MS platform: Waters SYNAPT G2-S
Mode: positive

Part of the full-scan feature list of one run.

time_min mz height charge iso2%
2.95 251.183 1.2e3 - -
2.95 185.118 3.6e2 - -
2.96 116.977 3.5e3 - -
2.96 158.003 2.4e3 - -
2.96 226.145 2.3e3 - -
2.96 204.951 1.7e3 - -
2.96 409.023 1.3e3 1 -
2.99 269.173 3.4e3 1 -
2.99 167.107 3.3e3 - -
2.99 207.101 1.3e3 - -
2.99 109.066 7.7e2 - -
2.99 176.956 7.1e2 - -
2.99 179.991 6.7e2 - -
2.99 239.128 5.2e2 - -
2.99 180.986 4.6e2 - -
3.01 308.151 1.6e3 - -
3.01 140.107 1.4e3 - -
3.01 253.199 1.2e3 - -
3.01 184.092 1.2e3 - -
3.01 208.096 8.7e2 - -
3.01 228.082 8.2e2 - -
3.01 111.081 8.1e2 - -
3.01 113.964 7.8e2 - -
3.01 270.173 5.6e2 - -
3.01 393.189 5.2e2 - -
3.01 280.097 4.6e2 - -
3.01 196.962 4.4e2 - -
3.01 171.149 3.9e2 - -
3.01 441.208 3.7e2 - -
3.03 266.139 6.0e3 - -
3.03 130.066 4.4e3 - -
3.03 172.076 2.8e3 - -
3.03 346.222 2.3e3 - -
3.03 247.108 2.3e3 - -
3.03 125.096 2.0e3 - -
3.03 149.097 1.7e3 - -
3.03 309.167 1.2e3 - -
3.03 297.168 1.2e3 - -
3.03 241.144 1.1e3 - -
3.03 163.112 9.1e2 - -
